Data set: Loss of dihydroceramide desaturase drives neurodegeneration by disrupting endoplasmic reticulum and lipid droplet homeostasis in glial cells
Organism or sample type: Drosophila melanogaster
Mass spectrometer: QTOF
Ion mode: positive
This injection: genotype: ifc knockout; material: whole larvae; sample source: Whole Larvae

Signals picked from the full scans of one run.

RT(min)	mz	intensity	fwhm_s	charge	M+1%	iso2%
0.59	930.774	6.4e3	1	1	92	-
0.59	340.394	6.3e3	2	1	27	-
0.59	904.760	6.3e3	1	1	63	78
0.59	935.730	5.9e3	2	1	61	-
0.59	932.787	5.7e3	1	1	74	-
0.59	937.742	5.2e3	2	1	67	-
0.59	909.714	5.1e3	2	1	59	-
0.59	946.771	5.0e3	9	1	64	-
0.59	925.704	4.5e3	2	-	-	-
0.59	958.736	4.4e3	1	1	69	-
0.59	960.751	4.4e3	1	1	65	-
0.59	951.719	4.3e3	1	1	79	82
0.59	965.701	4.3e3	1	1	70	-
0.59	911.729	4.2e3	2	1	63	-
0.59	949.708	4.1e3	1	1	62	-
0.59	963.688	4.0e3	1	1	47	-
0.59	902.814	3.9e3	2	1	67	50
0.59	921.748	3.9e3	1	1	64	-
0.59	944.755	3.8e3	1	1	79	-
0.59	933.718	3.6e3	1	1	91	-
0.59	939.690	3.2e3	2	-	-	-
0.59	928.751	3.1e3	2	1	83	-
0.59	916.793	3.1e3	1	1	78	-
0.59	876.799	3.1e3	2	1	76	-
0.59	967.715	3.1e3	1	-	-	-
0.59	918.737	3.0e3	1	1	93	-
0.59	920.751	2.9e3	1	-	-	-
0.59	932.716	2.8e3	1	-	-	-
0.59	895.730	2.7e3	2	1	72	-
0.59	175.119	2.7e3	2	-	-	-
0.59	918.807	2.6e3	1	1	81	-
0.59	937.674	2.6e3	1	-	-	-
0.59	902.739	2.5e3	1	1	66	-
0.59	947.696	2.5e3	1	1	61	-
0.59	907.701	2.4e3	2	1	64	-
0.59	942.737	2.4e3	1	-	-	-
0.59	927.720	2.3e3	2	-	-	-
0.59	981.691	2.3e3	1	-	-	-
0.59	1014.864	2.3e3	2	1	60	83
0.59	897.743	2.3e3	2	1	57	-
0.59	136.062	2.3e3	2	-	-	-
0.59	926.719	2.2e3	1	-	-	-
0.59	949.785	2.1e3	1	1	64	-
0.59	822.641	2.0e3	1	-	-	-
0.59	382.403	2.0e3	2	-	-	-
0.59	893.720	2.0e3	2	-	-	-
0.59	284.332	2.0e3	2	-	-	-
0.59	841.577	1.9e3	1	-	-	-
0.59	879.739	1.9e3	2	-	-	-
0.59	969.732	1.9e3	1	-	-	-
0.59	941.705	1.9e3	2	-	-	-
0.59	963.762	1.8e3	1	-	-	-
0.59	140.035	1.8e3	3	-	-	-
0.59	974.735	1.8e3	1	-	-	-
0.59	825.589	1.8e3	1	1	63	97
0.59	813.603	1.8e3	2	-	-	-
0.59	823.647	1.7e3	1	-	-	-
0.59	1000.863	1.7e3	2	-	-	-
0.59	836.631	1.7e3	1	-	-	-
0.59	976.743	1.6e3	2	1	71	-
0.59	984.720	1.6e3	24	-	-	-
0.59	799.584	1.6e3	1	-	-	-
0.59	1030.852	1.6e3	1	-	-	-
0.59	155.107	1.6e3	3	-	-	-
0.59	978.757	1.5e3	1	-	-	-
0.59	829.597	1.5e3	2	-	-	-
0.59	312.363	1.5e3	2	-	-	-
0.59	915.775	1.5e3	1	-	-	-
0.59	885.709	1.5e3	2	-	-	-
0.59	972.715	1.4e3	2	-	-	-
0.59	1044.840	1.4e3	1	-	-	-
0.59	771.604	1.4e3	1	-	-	-
0.60	156.077	3.6e3	9	-	-	-
0.60	84.960	3.2e3	40	-	-	-
0.60	110.070	2.6e3	7	-	-	-
0.60	440.862	2.2e3	29	-	-	-
0.60	874.780	1.3e3	2	-	-	-
0.61	229.097	4.8e3	5	1	21	-
0.61	242.119	3.1e3	6	-	-	-
0.61	97.076	3.1e3	34	-	-	-
0.61	242.917	2.4e3	31	-	-	-
0.61	108.044	2.1e3	5	-	-	-
0.61	220.935	6.2e3	37	-	-	-
0.61	594.844	3.6e3	37	-	-	-
0.61	792.789	2.0e3	29	-	-	-
0.61	243.122	1.3e3	6	-	-	-
0.63	85.101	9.0e3	32	-	-	-
0.63	155.129	4.4e3	34	-	-	-
0.63	88.086	1.6e3	17	-	-	-
0.64	228.090	3.6e3	9	-	-	-
0.64	85.910	1.8e3	29	-	-	-
0.64	236.903	1.5e3	28	-	-	-
0.65	135.084	2.2e3	27	-	-	-
0.66	418.880	3.9e3	38	-	-	-
0.66	113.070	1.3e3	9	-	-	-
0.66	60.081	6.8e3	41	-	-	-
0.66	616.825	2.2e3	29	-	-	-
0.67	770.807	3.3e3	36	-	-	-
0.67	317.242	1.8e3	10	-	-	-
0.67	202.925	1.3e3	16	-	-	-
0.68	131.962	2.0e3	26	-	-	-
0.68	139.123	1.7e3	11	-	-	-
0.69	114.091	2.1e3	30	-	-	-
0.70	968.752	1.9e3	28	-	-	-
0.71	439.213	3.2e3	23	-	-	-
0.71	332.331	2.1e3	30	-	-	-
0.72	57.070	1.4e3	14	-	-	-
0.73	81.913	1.3e3	24	-	-	-
0.74	85.076	2.9e3	23	-	-	-
0.74	144.982	2.3e3	28	-	-	-
0.74	125.107	2.3e3	28	-	-	-
0.75	341.226	1.8e3	23	-	-	-
0.76	504.353	1.9e3	26	-	-	-
0.76	127.073	5.4e3	28	-	-	-
0.76	225.209	2.4e3	26	-	-	-
0.77	572.862	6.1e3	37	-	-	-
0.79	453.228	4.3e3	23	-	-	-
0.80	83.060	1.4e3	18	-	-	-
0.80	240.229	1.3e3	23	-	-	-
0.81	142.118	2.3e3	29	-	-	-
0.82	105.954	7.2e3	29	-	-	-
0.82	748.826	4.1e3	36	-	-	-
0.83	528.899	2.8e3	37	-	-	-
0.84	395.256	3.1e3	22	-	-	-
0.84	368.261	2.6e3	22	-	-	-
0.84	786.775	1.7e3	27	-	-	-
0.84	112.087	1.5e3	20	-	-	-
0.84	186.222	1.4e3	21	-	-	-
0.85	412.866	2.5e3	29	-	-	-
0.86	122.096	1.9e3	29	-	-	-
0.86	397.379	2.0e3	27	-	-	-
0.87	355.242	6.1e3	23	1	21	-
0.87	90.935	1.5e3	24	-	-	-
0.88	369.257	8.5e3	22	-	-	-
0.89	566.846	1.6e3	26	-	-	-
0.89	111.091	1.6e3	20	-	-	-
0.90	123.091	1.9e3	28	-	-	-
0.91	83.911	4.8e3	44	-	-	-
0.91	343.258	2.3e3	22	-	-	-
0.91	390.883	2.2e3	30	-	-	-
0.91	239.225	6.2e3	25	-	-	-
0.91	726.844	3.0e3	35	-	-	-
0.91	354.245	1.7e3	22	-	-	-
0.92	329.242	1.5e3	23	-	-	-
0.92	263.082	1.3e3	23	-	-	-
0.93	396.899	5.9e3	37	-	-	-
0.94	381.241	2.4e3	23	1	23	-
0.94	588.829	1.9e3	27	-	-	-
0.94	138.092	1.9e3	26	-	-	-
0.94	436.092	1.5e3	15	-	-	-
0.94	93.038	1.5e3	25	-	-	-
0.96	100.112	5.3e3	44	-	-	-
0.96	146.980	1.7e3	14	-	-	-
0.96	266.244	3.0e3	23	-	-	-
0.96	241.222	2.5e3	25	-	-	-
0.96	370.260	1.9e3	22	-	-	-
0.96	136.112	1.7e3	21	-	-	-
0.97	304.300	1.5e3	26	-	-	-
0.97	808.755	1.3e3	26	-	-	-
0.98	550.880	6.5e3	37	-	-	-
0.98	437.098	1.9e3	20	-	-	-
0.99	175.119	1.4e3	13	-	-	-
1.00	1260.836	2.0e3	2	-	-	-
1.00	610.811	1.8e3	28	-	-	-
1.00	131.163	1.5e3	18	-	-	-
1.01	88.087	1.7e3	9	-	-	-
1.01	962.740	1.4e3	25	-	-	-
1.01	374.917	7.3e3	37	-	-	-
1.01	1296.026	6.2e3	7	-	-	-
1.01	1260.741	4.2e3	17	-	-	-
1.01	1136.048	4.1e3	6	-	-	-
1.01	1296.480	2.7e3	8	-	-	-
1.01	1187.941	2.6e3	10	-	-	-
1.01	1425.428	2.6e3	7	-	-	-
1.01	1425.626	2.6e3	6	-	-	-
1.01	1135.149	2.5e3	2	-	-	-
1.01	1232.135	2.5e3	5	-	-	-
1.01	1138.352	2.3e3	3	-	-	-
1.01	1262.646	2.2e3	5	-	-	-
1.01	1122.736	2.0e3	30	-	-	-
1.01	1187.854	2.0e3	3	3	178	-
1.01	1540.231	1.9e3	4	-	-	-
1.02	983.376	7.6e3	6	-	-	-
1.02	983.708	6.5e3	7	-	-	-
1.02	1260.463	5.5e3	14	-	-	-
1.02	1295.936	5.3e3	7	-	-	-
1.02	1054.906	4.9e3	7	1	69	-
1.02	1134.434	4.4e3	7	-	-	-
1.02	922.164	4.3e3	7	-	-	-
1.02	1056.049	4.1e3	5	1	46	-
1.02	1296.301	4.0e3	9	-	-	-
1.02	924.789	3.8e3	27	-	-	-
1.02	1056.402	3.8e3	6	-	-	-
1.02	1134.894	3.8e3	7	-	-	-
1.02	1137.661	3.5e3	6	-	-	-
1.02	1386.308	3.5e3	9	-	-	-
1.02	1134.971	3.0e3	6	-	-	-
1.02	1055.332	3.0e3	7	-	-	-
1.02	1298.026	2.6e3	5	-	-	-
1.02	1298.116	2.4e3	6	-	-	-
1.02	1188.026	2.4e3	6	3	107	-
1.02	1138.690	2.3e3	3	-	-	-
1.02	1229.133	2.2e3	4	-	-	-
1.02	923.539	2.2e3	3	-	-	-
1.02	1056.687	2.1e3	6	2	109	-
1.02	1298.205	2.0e3	6	-	-	-
1.02	868.038	1.8e3	4	-	-	-
1.02	434.848	1.7e3	29	-	-	-
1.02	1540.678	1.7e3	2	-	-	-
1.02	1297.664	1.6e3	4	-	-	-
1.02	1298.699	1.3e3	20	-	-	-
1.03	1053.758	8.8e3	5	1	44	-
1.03	983.510	8.6e3	6	1	31	-
1.03	1053.688	8.3e3	5	1	40	-
1.03	1053.832	7.8e3	6	1	59	-
1.03	1134.665	5.1e3	7	-	-	-
1.03	1055.189	5.0e3	5	-	-	-
1.03	1053.400	4.6e3	6	2	119	-
1.03	1056.118	4.6e3	6	-	-	-
1.03	1134.510	4.0e3	6	1	44	54
1.03	1055.257	3.3e3	6	1	106	63
1.03	1295.846	3.3e3	7	-	-	-
1.03	1262.460	3.2e3	4	-	-	-
1.03	1262.370	3.0e3	5	-	-	-
1.03	984.845	2.9e3	6	1	97	-
1.03	983.176	2.8e3	4	-	-	-
1.03	1057.550	2.7e3	5	-	-	-
1.03	1230.468	2.7e3	4	-	-	-
1.03	1386.211	2.7e3	8	2	122	-
1.03	1135.055	2.5e3	4	-	-	-
1.03	867.981	2.5e3	4	-	-	-
1.03	1057.616	2.5e3	7	-	-	-
1.03	1231.724	2.4e3	3	3	127	-
1.03	1230.386	2.2e3	3	-	-	-
1.03	1425.928	2.2e3	7	-	-	-
1.03	1190.021	2.1e3	5	-	-	-
1.03	985.174	2.1e3	3	1	99	-
1.03	1229.054	2.1e3	4	-	-	-
1.03	1228.973	1.9e3	3	3	154	-
1.03	1262.284	1.8e3	5	-	-	-
1.03	1056.757	1.7e3	3	2	118	-
1.03	1298.301	1.7e3	6	-	-	-
1.03	1056.970	1.5e3	4	2	133	-
1.03	1247.094	1.4e3	2	-	-	-
1.03	1388.711	1.3e3	3	-	-	-
1.04	1053.617	9.2e3	6	1	25	-
1.04	983.645	6.2e3	5	1	48	43
1.04	1134.586	5.9e3	5	1	35	-
1.04	1136.126	5.1e3	6	-	-	-
1.04	922.101	5.0e3	6	-	-	-
1.04	1134.743	4.7e3	7	-	-	-
1.04	983.774	4.5e3	5	1	85	-
1.04	1136.202	4.3e3	6	1	95	-
1.04	1056.475	4.1e3	5	1	49	-
1.04	1136.281	4.0e3	5	1	91	-
1.04	1296.390	4.0e3	8	-	-	-
1.04	984.974	3.8e3	5	-	-	-
1.04	1137.512	3.8e3	5	1	61	42
1.04	1188.273	3.5e3	9	-	-	-
1.04	1056.330	3.5e3	7	1	63	-
1.04	1137.590	3.4e3	7	1	73	-
1.04	922.293	3.0e3	8	-	-	-
1.04	985.108	2.7e3	4	1	75	-
1.04	1137.886	2.6e3	5	-	-	-
1.04	1138.979	2.6e3	2	-	-	-
1.04	1231.890	2.4e3	4	-	-	-
1.04	1232.306	2.2e3	4	-	-	-
1.04	1231.972	2.2e3	5	2	81	-
1.04	1295.753	2.1e3	5	-	-	-
1.04	1057.686	2.1e3	3	1	73	-
1.04	1138.051	2.0e3	3	-	-	-
1.04	1229.221	2.0e3	6	-	-	-
1.04	1297.941	2.0e3	10	-	-	-
1.04	1426.027	1.8e3	4	-	-	-
1.04	923.341	1.7e3	3	-	-	-
1.04	1262.823	1.6e3	4	-	-	-
1.04	1342.148	1.4e3	3	-	-	-
1.04	1427.625	1.3e3	3	-	-	-
1.05	983.442	7.7e3	5	-	-	-
1.05	1053.546	6.9e3	6	-	-	-
1.05	1296.117	5.4e3	9	-	-	-
1.05	1260.642	5.2e3	7	-	-	-
1.05	1260.555	5.2e3	8	-	-	-
1.05	983.238	4.5e3	5	3	178	-
1.05	1135.895	4.4e3	6	-	-	-
1.05	1260.375	4.3e3	7	-	-	-
1.05	1134.816	4.2e3	7	1	93	-
1.05	1135.973	4.0e3	6	1	51	-
1.05	922.227	3.7e3	5	1	61	-
1.05	984.714	3.3e3	6	3	99	-
1.05	1136.356	3.0e3	8	-	-	-
1.05	1386.811	3.0e3	5	-	-	-
1.05	983.847	2.7e3	3	-	-	-
1.05	1053.337	2.7e3	5	-	-	-
1.05	1137.819	2.6e3	5	-	-	-
1.05	1139.051	2.5e3	3	-	-	-
1.05	1054.118	2.4e3	4	2	94	-
1.05	1425.530	2.3e3	8	-	-	-
1.05	1260.194	2.2e3	7	-	-	-
1.05	1230.309	1.9e3	5	3	213	-
1.05	985.242	1.9e3	3	3	129	-
1.05	1228.881	1.9e3	4	2	112	-
1.05	1057.898	1.8e3	3	-	-	-
1.05	1343.964	1.6e3	4	-	-	-
1.05	1296.660	1.6e3	6	-	-	-
1.05	153.138	1.5e3	28	-	-	-
1.05	1053.472	5.1e3	8	2	87	-
1.05	1296.206	5.0e3	10	-	-	-
1.05	1137.360	3.8e3	5	-	-	-
1.05	983.840	3.6e3	3	-	-	-
1.05	1386.510	3.5e3	6	-	-	-
1.05	1137.435	3.5e3	7	-	-	-
1.05	1056.190	3.4e3	7	-	-	-
1.05	1054.044	3.0e3	5	-	-	-
1.05	1232.222	2.6e3	5	-	-	-
1.05	1134.360	2.6e3	6	-	-	-
1.05	170.118	2.6e3	8	-	-	-
1.05	1260.914	2.4e3	6	-	-	-
1.05	921.851	2.3e3	6	-	-	-
1.05	1297.755	2.2e3	3	-	-	-
1.05	1386.998	2.2e3	4	-	-	-
1.05	1343.696	2.2e3	4	-	-	-
1.05	1386.115	1.9e3	5	2	182	-
1.05	1342.425	1.9e3	4	-	-	-
1.05	1425.328	1.8e3	5	2	121	-
1.05	1189.686	1.6e3	5	-	-	-
1.05	1248.669	1.6e3	6	-	-	-
1.05	1139.197	1.5e3	4	-	-	-
1.05	1135.428	1.4e3	5	-	-	-
1.05	1261.101	1.4e3	4	-	-	-
1.06	1054.977	4.7e3	6	1	84	-
1.06	1055.046	4.7e3	6	-	-	-
1.06	1234.204	4.3e3	5	-	-	-
1.06	1110.981	3.7e3	6	-	-	-
1.06	985.773	3.5e3	5	-	-	-
1.06	1188.108	3.4e3	8	-	-	-
1.06	1137.132	3.4e3	6	-	-	-
1.06	1137.049	3.2e3	6	-	-	-
1.06	1425.730	3.0e3	7	-	-	-
1.06	1007.435	2.7e3	2	-	-	-
1.06	1010.079	2.6e3	3	-	-	-
1.06	1188.439	2.4e3	6	-	-	-
1.06	1262.733	1.8e3	4	-	-	-
1.06	1342.518	1.7e3	4	-	-	-
1.06	1540.571	1.7e3	5	-	-	-
1.06	288.290	1.5e3	6	-	-	-
1.06	1478.266	1.5e3	4	-	-	-
1.07	1110.780	4.2e3	6	-	-	-
1.07	1386.407	3.9e3	8	-	-	-
1.07	1230.545	3.8e3	6	3	129	-
1.07	1230.753	3.7e3	3	-	-	-
1.07	1164.932	3.6e3	6	2	79	-
1.07	1260.826	3.5e3	5	-	-	-
1.07	280.264	3.0e3	17	-	-	-
1.07	1158.930	2.9e3	9	-	-	-
1.07	1234.543	2.7e3	5	-	-	-
1.07	1007.257	2.6e3	4	-	-	-
1.07	1233.749	2.4e3	3	3	129	-
1.07	1388.222	2.2e3	3	-	-	-
1.07	1296.573	2.1e3	7	-	-	-
1.07	1234.639	2.1e3	3	-	-	-
1.07	1323.568	2.0e3	3	2	195	-
1.07	1388.485	1.8e3	3	-	-	-
1.07	1345.423	1.7e3	5	-	-	-
1.08	1260.286	4.2e3	7	-	-	-
1.08	1107.883	3.7e3	5	-	-	-
1.08	1059.354	3.4e3	3	-	-	-
1.08	1176.728	3.4e3	6	-	-	-
1.08	1107.682	3.2e3	3	-	-	-
1.08	1136.436	3.2e3	8	-	-	-
1.08	1530.656	3.1e3	4	-	-	-
1.08	1107.578	3.0e3	6	-	-	-
1.08	1176.617	3.0e3	4	3	127	-
1.08	1323.811	2.7e3	4	-	-	-
1.08	1009.803	2.6e3	4	-	-	-
1.08	1059.454	2.6e3	4	-	-	-
1.08	1175.059	2.5e3	4	-	-	-
1.08	1549.241	2.3e3	4	2	104	-
1.08	1056.616	2.3e3	6	-	-	-
1.08	1059.153	2.2e3	5	-	-	-
1.08	1540.346	1.9e3	4	-	-	-
1.08	1233.138	1.9e3	5	2	100	-
1.08	1388.601	1.9e3	5	-	-	-
1.08	1035.604	1.7e3	3	-	-	-
1.09	1328.207	6.7e3	9	-	-	-
1.09	1328.066	6.2e3	10	-	-	-
1.09	1551.498	5.4e3	6	3	200	-
1.09	1161.934	5.1e3	7	2	182	-
1.09	1327.925	4.9e3	9	-	-	-
1.09	1110.883	4.7e3	6	-	-	-
1.09	1162.810	4.3e3	7	-	-	-
1.09	1176.838	4.3e3	6	-	-	-
1.09	1165.057	4.2e3	9	-	-	-
1.09	1331.352	4.0e3	8	-	-	-
1.09	1110.682	3.8e3	6	2	73	-
1.09	1233.975	3.7e3	3	-	-	-
1.09	1107.781	3.5e3	3	-	-	-
1.09	1164.805	3.4e3	6	2	115	-
1.09	1114.587	3.4e3	6	-	-	-
1.09	1158.558	3.3e3	15	-	-	-
